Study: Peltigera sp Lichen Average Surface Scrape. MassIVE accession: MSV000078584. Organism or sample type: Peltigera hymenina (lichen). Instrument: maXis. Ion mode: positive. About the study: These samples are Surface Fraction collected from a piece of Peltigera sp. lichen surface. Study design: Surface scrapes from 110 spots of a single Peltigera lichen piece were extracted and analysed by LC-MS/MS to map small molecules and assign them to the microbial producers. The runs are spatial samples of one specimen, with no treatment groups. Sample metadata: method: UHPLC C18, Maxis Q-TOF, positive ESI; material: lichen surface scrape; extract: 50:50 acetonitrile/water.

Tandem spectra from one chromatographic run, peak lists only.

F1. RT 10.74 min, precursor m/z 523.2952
#Ion m/z,rel. int.
234.163,5
244.113,5
255.172,6
271.128,12
272.129,8
273.144,100
274.147,9
275.161,22
276.165,8
278.118,6
289.140,7
291.154,7
292.165,5
407.028,6
456.058,6
482.324,6
498.495,6
507.516,5

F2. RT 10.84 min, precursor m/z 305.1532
#Ion m/z,rel. int.
100.983,6
129.074,6
147.042,6
172.011,6
186.091,6
202.881,6
214.883,6
219.146,7
235.089,7
267.147,7
276.899,6
278.903,6
283.080,7
283.120,7
287.124,6
292.078,7
303.153,9
305.155,100

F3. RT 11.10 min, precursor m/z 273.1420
#Ion m/z,rel. int.
50.035,8
70.884,8
119.108,8
120.081,9
142.076,8
169.107,9
186.083,10
213.091,7
216.142,8
229.999,8
230.021,9
233.147,9
238.111,9
247.096,8
247.139,7
251.946,10
271.127,51
273.144,100

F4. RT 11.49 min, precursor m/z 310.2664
#Ion m/z,rel. int.
104.993,48
125.094,41
132.029,43
170.984,50
177.131,45
199.147,45
231.036,48
233.153,44
240.013,60
250.160,46
264.926,42
271.130,100
291.186,72
293.221,49
298.117,47
307.169,48
308.165,68
308.193,44

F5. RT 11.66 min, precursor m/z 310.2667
#Ion m/z,rel. int.
97.068,6
177.127,7
206.972,5
220.129,5
220.818,5
235.982,5
238.010,5
255.940,6
269.164,5
271.125,12
274.069,5
278.060,5
286.028,11
288.130,5
295.179,5
300.013,7
304.047,7
310.270,100

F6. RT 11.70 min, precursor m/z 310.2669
#Ion m/z,rel. int.
137.152,8
149.869,7
158.111,7
163.106,6
187.152,7
193.099,7
198.120,7
231.109,10
231.142,9
244.044,8
250.155,16
252.135,8
286.055,9
293.210,7
295.035,7
300.020,7
308.183,7
310.270,100

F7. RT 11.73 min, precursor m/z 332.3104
#Ion m/z,rel. int.
95.086,5
163.988,4
171.080,4
177.003,4
219.117,4
226.190,5
255.169,4
264.243,4
270.274,15
271.273,6
289.146,6
295.117,4
297.080,4
314.120,5
316.318,4
323.097,5
330.169,4
332.315,100

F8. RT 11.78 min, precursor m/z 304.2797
#Ion m/z,rel. int.
109.090,3
121.068,3
122.081,5
177.093,3
178.133,3
187.980,3
190.098,3
195.106,3
203.169,3
219.149,4
233.115,3
242.238,5
248.137,3
256.260,7
257.261,5
260.994,3
287.121,4
304.283,100

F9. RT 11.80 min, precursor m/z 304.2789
#Ion m/z,rel. int.
143.997,3
159.983,2
173.135,2
184.882,2
188.204,3
193.123,3
205.123,2
248.138,6
248.903,2
249.111,3
249.149,3
256.264,9
261.174,3
263.916,3
271.173,2
286.267,2
295.870,3
304.283,100

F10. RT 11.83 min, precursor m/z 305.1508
#Ion m/z,rel. int.
103.060,33
147.049,30
148.806,32
150.067,30
167.043,32
173.101,29
181.040,29
181.059,33
192.104,30
200.114,32
245.075,30
248.138,34
255.888,36
256.261,100
265.169,30
272.111,32
289.319,32
303.234,40

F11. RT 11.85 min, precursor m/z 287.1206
#Ion m/z,rel. int.
106.084,42
142.079,31
168.096,31
174.904,37
189.109,35
191.110,34
201.129,36
203.206,31
206.995,40
213.252,32
217.104,32
245.106,36
268.266,100
269.115,54
270.118,51
271.131,32
277.131,33
285.283,54

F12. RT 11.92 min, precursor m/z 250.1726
#Ion m/z,rel. int.
92.050,9
97.062,9
131.081,9
147.982,10
151.113,9
188.153,8
189.162,9
191.140,14
205.124,10
208.942,14
216.043,11
230.130,11
231.140,12
233.112,15
234.136,10
235.160,9
248.141,14
250.176,100

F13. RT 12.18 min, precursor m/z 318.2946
#Ion m/z,rel. int.
106.084,3
150.951,2
205.160,2
212.204,2
213.046,2
258.122,3
264.265,3
282.274,9
283.283,3
300.288,14
316.208,3
316.319,100
318.299,50

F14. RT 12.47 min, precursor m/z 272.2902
#Ion m/z,rel. int.
94.892,5
109.096,7
125.827,9
135.945,9
158.961,6
160.954,6
211.141,6
222.782,6
237.221,6
253.186,6
258.109,6
259.037,7
270.206,6
272.292,100

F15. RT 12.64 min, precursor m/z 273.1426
#Ion m/z,rel. int.
57.987,2
112.134,3
124.902,3
150.057,2
157.103,2
184.947,2
185.972,2
205.194,2
213.101,2
216.924,2
220.037,2
226.071,2
229.089,2
241.115,2
242.102,3
246.107,2
271.130,2
273.146,100

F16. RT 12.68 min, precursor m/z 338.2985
#Ion m/z,rel. int.
110.980,10
117.070,12
135.980,10
159.113,15
179.107,10
184.068,11
193.118,11
218.025,11
232.138,13
233.153,25
260.028,10
270.118,12
271.163,11
279.125,18
287.049,10
304.143,10
308.666,13
338.301,100

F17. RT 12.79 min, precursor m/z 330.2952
#Ion m/z,rel. int.
98.946,8
129.052,8
159.120,9
166.814,11
199.113,8
201.093,9
220.064,9
231.091,9
233.154,18
234.099,8
241.098,8
244.804,10
261.137,10
270.133,19
273.145,100
279.140,22
283.147,8
291.155,15

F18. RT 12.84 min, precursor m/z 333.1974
#Ion m/z,rel. int.
95.047,9
106.846,10
113.118,9
176.070,8
186.105,12
203.077,8
272.130,8
273.143,20
273.893,9
274.150,8
286.193,9
289.092,9
292.034,8
293.137,11
323.115,8
329.085,10
331.159,10
333.202,100

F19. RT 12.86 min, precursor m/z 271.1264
#Ion m/z,rel. int.
116.033,7
131.083,8
139.982,5
147.116,8
149.129,6
157.096,7
159.965,6
162.054,6
176.022,8
204.975,5
213.942,6
224.085,6
232.800,6
241.124,8
255.083,9
264.929,7
269.173,7
271.129,100

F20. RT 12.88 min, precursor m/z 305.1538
#Ion m/z,rel. int.
80.945,6
121.852,6
131.081,6
149.054,6
169.104,7
172.065,8
185.126,7
203.172,6
217.150,6
227.945,7
245.081,7
262.147,9
266.067,8
272.144,6
277.128,6
302.999,7
303.136,6
305.157,100

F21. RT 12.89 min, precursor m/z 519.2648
#Ion m/z,rel. int.
137.140,3
173.013,3
178.053,3
185.134,3
233.146,3
239.772,3
243.119,3
270.144,3
271.130,100
272.134,25
273.143,16
275.162,3
275.193,3
289.141,27
290.141,8
393.182,3
453.121,3
494.123,3

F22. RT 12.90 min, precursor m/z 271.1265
#Ion m/z,rel. int.
130.078,4
133.098,4
156.991,4
158.959,10
159.978,4
183.011,3
186.015,4
188.155,4
189.057,4
207.100,5
215.879,4
219.081,4
227.024,3
233.158,4
246.119,4
249.909,5
269.171,4
271.130,100

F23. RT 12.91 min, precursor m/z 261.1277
#Ion m/z,rel. int.
63.016,3
122.054,3
131.094,3
158.965,3
159.083,3
177.817,3
190.131,3
195.175,4
201.152,5
204.138,4
206.005,4
218.163,4
240.858,4
259.126,4
259.167,29
261.131,100

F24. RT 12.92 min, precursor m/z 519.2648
#Ion m/z,rel. int.
258.163,2
270.999,2
271.129,100
272.132,22
273.144,15
274.151,4
275.159,5
289.138,29
290.143,5
392.207,3

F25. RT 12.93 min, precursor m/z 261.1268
#Ion m/z,rel. int.
83.941,3
86.000,3
92.974,2
158.005,3
171.220,2
174.050,2
176.979,2
181.150,2
192.029,2
199.855,2
209.879,2
217.118,2
217.884,2
221.056,2
233.143,2
241.968,2
259.164,20
261.130,100

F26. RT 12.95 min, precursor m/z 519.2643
#Ion m/z,rel. int.
134.085,4
151.127,4
185.150,3
202.098,3
270.092,4
271.130,100
272.128,17
273.145,33
275.151,7
278.129,3
281.174,3
289.139,29
290.142,5
291.157,4
349.049,3
394.212,6
436.020,4
517.365,3

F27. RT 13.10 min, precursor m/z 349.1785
#Ion m/z,rel. int.
166.075,68
196.974,56
211.982,59
214.067,55
231.906,61
233.071,71
251.138,100
279.050,64
303.079,100
306.878,76
307.143,56
321.076,64
322.083,73
326.844,63
331.220,63
341.105,55
345.135,79
347.043,59

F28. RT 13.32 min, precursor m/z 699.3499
#Ion m/z,rel. int.
149.069,7
159.076,6
211.076,8
340.201,7
354.265,7
409.385,6
411.082,7
416.187,7
525.652,6
537.305,35
538.307,7
539.182,6
609.284,8
628.750,7
657.228,7
675.064,7
696.359,8
699.357,100

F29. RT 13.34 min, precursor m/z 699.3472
#Ion m/z,rel. int.
162.138,2
284.113,2
347.108,2
347.186,2
353.267,3
365.109,2
445.045,2
525.105,2
537.196,2
537.305,5
538.300,5
574.506,2
636.866,2
657.601,2
696.043,3
696.325,2
697.494,2
699.357,100

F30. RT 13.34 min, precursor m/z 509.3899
#Ion m/z,rel. int.
109.097,9
123.123,10
135.169,9
165.132,9
174.092,8
177.027,9
254.166,8
334.211,10
340.245,12
345.205,8
370.258,11
381.210,10
386.134,8
454.258,8
485.323,8
488.213,8
488.323,8
509.396,100

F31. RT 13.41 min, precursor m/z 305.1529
#Ion m/z,rel. int.
55.941,6
91.994,6
102.973,6
117.062,7
125.847,6
157.103,7
182.931,7
203.913,8
204.013,6
245.137,6
249.170,6
265.324,6
265.869,6
293.062,6
296.150,6
303.136,8
303.163,7
305.154,100

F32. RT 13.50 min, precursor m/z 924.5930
#Ion m/z,rel. int.
80.004,3
155.809,3
210.093,3
230.888,3
385.102,3
436.977,3
437.193,100
438.143,3
438.197,37
439.204,8
440.203,5
494.189,3
507.184,3
565.974,3
580.757,3
677.961,3
922.012,33
923.022,15

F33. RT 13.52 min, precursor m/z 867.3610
#Ion m/z,rel. int.
119.084,3
139.110,3
306.735,3
386.313,3
437.195,7
449.248,3
453.165,100
453.260,3
453.867,3
454.169,32
455.168,23
455.280,3
457.044,3
474.058,3
516.944,3
559.170,3
636.598,3
729.495,3

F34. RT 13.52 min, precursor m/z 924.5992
#Ion m/z,rel. int.
227.078,2
283.227,2
318.016,2
330.766,2
429.974,3
436.802,3
437.191,100
438.196,34
439.197,4
440.197,3
451.952,3
453.197,2
563.263,3
600.125,3
774.292,2
921.259,3
922.006,24
923.018,9

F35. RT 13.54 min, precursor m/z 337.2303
#Ion m/z,rel. int.
115.958,6
118.934,6
122.054,10
134.019,6
138.091,6
170.004,8
225.165,8
233.159,7
236.085,7
239.159,23
256.083,6
306.707,8
316.849,6
323.287,8
324.695,7
335.163,8
335.215,35
337.233,100

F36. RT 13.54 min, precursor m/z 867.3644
#Ion m/z,rel. int.
165.050,3
199.116,3
202.999,4
252.132,4
256.873,3
291.212,4
311.251,5
354.047,3
410.090,4
435.140,4
437.195,12
438.204,4
440.216,3
444.931,4
453.166,100
454.170,28
455.163,14
456.165,5

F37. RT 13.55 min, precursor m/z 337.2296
#Ion m/z,rel. int.
122.057,3
139.072,2
145.026,2
167.975,2
221.010,2
224.098,3
227.081,2
232.160,2
239.161,13
240.166,6
256.092,2
277.075,2
302.172,2
317.214,2
321.072,2
335.167,2
335.219,23
337.234,100

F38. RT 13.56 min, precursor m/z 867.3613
#Ion m/z,rel. int.
213.113,3
276.889,4
317.129,4
370.970,4
378.847,4
396.738,3
396.849,4
415.947,3
437.195,11
438.198,6
446.372,4
453.168,100
453.289,3
454.172,28
454.389,4
455.164,15
455.219,5
758.261,4

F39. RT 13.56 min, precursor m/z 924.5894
#Ion m/z,rel. int.
218.061,5
218.775,4
223.073,4
303.114,5
401.378,5
424.302,4
430.833,5
437.192,100
438.196,52
439.193,13
508.387,5
593.140,4
677.972,7
747.584,5
921.249,5
922.014,42
922.237,4
923.019,16

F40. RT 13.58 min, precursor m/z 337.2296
#Ion m/z,rel. int.
59.090,15
116.982,12
155.087,12
165.050,13
168.962,13
174.108,12
185.113,15
189.189,12
196.125,13
200.763,12
210.180,12
222.053,11
239.162,56
240.168,12
248.079,13
257.870,15
330.742,12
335.218,100

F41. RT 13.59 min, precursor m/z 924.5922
#Ion m/z,rel. int.
70.897,7
121.064,8
179.094,6
336.073,7
339.053,7
436.042,8
436.674,8
437.193,100
438.198,27
440.282,9
441.935,6
488.266,6
512.367,6
534.091,6
553.257,7
842.169,6
922.010,45
923.018,22

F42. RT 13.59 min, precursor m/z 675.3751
#Ion m/z,rel. int.
121.102,5
158.088,5
196.103,7
221.161,6
293.220,6
350.137,7
420.237,6
437.195,100
438.195,35
439.200,15
494.302,6
514.198,6
563.213,6
616.206,7
644.402,6
672.501,5
673.177,7
673.392,5

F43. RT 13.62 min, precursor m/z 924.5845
#Ion m/z,rel. int.
245.146,10
321.076,9
374.177,9
423.195,8
437.191,73
438.196,10
439.252,8
453.299,8
487.285,9
508.108,8
576.357,10
619.664,9
637.176,9
705.997,9
789.997,10
871.430,8
922.008,100
923.004,28

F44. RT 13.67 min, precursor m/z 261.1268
#Ion m/z,rel. int.
82.032,2
91.103,1
96.021,1
138.149,1
147.948,2
163.072,1
185.028,1
190.815,1
202.115,2
203.096,1
214.915,1
225.010,1
231.139,1
241.084,2
242.145,1
259.117,2
259.166,18
261.130,100

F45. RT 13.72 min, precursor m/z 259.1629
#Ion m/z,rel. int.
106.898,2
135.106,2
136.934,2
145.086,2
154.080,3
160.116,2
161.092,3
174.005,3
192.076,3
195.025,3
200.080,3
217.121,3
233.198,2
244.047,2
257.093,3
257.151,5
257.208,3
259.166,100

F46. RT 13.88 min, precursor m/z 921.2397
#Ion m/z,rel. int.
182.049,30
213.094,51
241.083,100
255.026,33
300.771,36
309.162,31
321.089,30
437.194,29
440.270,30
467.292,30
519.948,34
615.370,29
676.681,31
680.149,32
789.982,43
790.031,40
870.289,29
919.537,34

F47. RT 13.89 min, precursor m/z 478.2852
#Ion m/z,rel. int.
80.963,9
143.058,9
148.130,13
179.144,10
219.196,9
225.144,12
241.953,11
243.202,9
260.166,11
304.256,9
307.275,9
323.133,9
323.348,13
335.256,12
336.249,9
337.272,100
338.278,47
339.282,11

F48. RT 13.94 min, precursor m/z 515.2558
#Ion m/z,rel. int.
106.016,7
132.097,7
133.892,6
171.111,8
180.069,6
184.067,20
215.138,6
232.175,6
239.070,7
263.233,9
287.204,7
308.770,8
337.274,7
399.156,6
444.099,6
513.253,9
513.314,13
515.261,100

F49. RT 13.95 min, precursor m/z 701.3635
#Ion m/z,rel. int.
119.086,7
131.081,13
189.158,7
217.080,7
231.811,7
365.112,7
461.245,7
464.203,7
516.297,7
539.317,19
540.327,9
551.244,8
555.580,7
593.183,7
630.556,7
637.065,7
648.357,7
701.369,100

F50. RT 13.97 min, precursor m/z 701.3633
#Ion m/z,rel. int.
130.119,4
182.113,4
198.100,5
257.176,4
270.180,4
339.140,4
343.239,4
347.092,6
348.102,4
401.166,4
500.754,4
539.311,9
540.320,5
541.340,5
574.676,4
629.402,4
690.377,4
701.369,100

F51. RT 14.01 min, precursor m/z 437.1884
#Ion m/z,rel. int.
57.054,14
99.904,13
117.068,12
137.059,16
147.042,12
210.069,26
211.078,18
213.055,16
223.077,25
227.070,16
228.071,13
237.088,20
273.090,17
285.180,12
317.117,16
409.130,13
421.360,17
437.193,100

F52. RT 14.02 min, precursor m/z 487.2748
#Ion m/z,rel. int.
102.086,5
169.089,5
196.144,5
197.074,5
208.932,5
227.164,6
252.151,5
253.123,6
254.127,5
255.133,100
256.138,21
257.140,9
265.033,5
273.143,15
274.153,5
349.176,6
353.309,5
388.052,5

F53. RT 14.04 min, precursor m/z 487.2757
#Ion m/z,rel. int.
76.970,4
79.929,4
109.097,4
243.808,5
245.174,4
255.134,100
255.228,4
256.137,18
256.194,4
257.138,4
273.144,19
296.168,4
371.656,5
383.229,5
412.762,5
417.072,4
469.302,6
487.279,5

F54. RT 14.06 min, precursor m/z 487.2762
#Ion m/z,rel. int.
66.890,2
74.090,2
148.004,2
191.134,2
205.089,3
218.119,3
249.138,2
255.133,100
255.885,2
256.137,18
257.142,6
259.163,4
272.143,2
273.145,17
274.143,5
275.149,2
443.852,2
487.281,5

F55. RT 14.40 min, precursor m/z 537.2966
#Ion m/z,rel. int.
175.126,5
185.048,5
227.168,6
231.063,5
244.066,5
255.135,6
261.178,5
303.136,16
325.115,5
361.228,6
425.245,6
492.253,6
495.128,5
502.070,5
505.317,8
522.639,5
532.872,5
537.303,100

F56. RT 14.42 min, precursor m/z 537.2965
#Ion m/z,rel. int.
121.104,7
144.031,6
215.146,5
237.157,5
242.161,5
279.203,5
293.213,5
298.137,5
303.136,18
303.960,5
304.150,6
305.207,6
331.147,6
388.022,5
476.745,5
480.525,6
499.356,6
537.301,100

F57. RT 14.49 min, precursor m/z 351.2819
#Ion m/z,rel. int.
118.061,4
122.056,6
122.092,4
140.067,5
165.160,5
178.870,4
216.146,4
255.135,7
269.054,5
270.077,5
283.939,5
331.162,5
335.293,5
343.174,4
349.028,5
349.183,38
349.665,5
351.287,100

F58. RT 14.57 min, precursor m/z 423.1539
#Ion m/z,rel. int.
121.063,22
179.085,18
184.901,13
193.059,14
197.059,34
198.070,19
199.074,17
210.068,38
211.077,21
212.070,13
213.089,24
223.073,23
225.090,22
233.186,22
237.089,14
315.098,55
316.107,15
423.158,100

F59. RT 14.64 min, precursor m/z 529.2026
#Ion m/z,rel. int.
104.109,7
105.027,6
133.098,6
143.072,7
161.131,5
173.020,5
203.127,6
238.125,15
239.129,10
249.950,6
260.103,8
292.092,26
292.166,6
293.093,9
393.162,6
438.272,6
527.333,6
529.209,100

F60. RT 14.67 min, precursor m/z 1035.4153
#Ion m/z,rel. int.
133.952,4
147.066,3
173.093,4
260.101,8
261.105,4
292.092,37
293.094,7
314.826,3
362.921,3
434.041,4
529.111,4
529.207,100
529.270,8
530.210,24
531.214,8
533.221,5
551.124,4
569.098,3
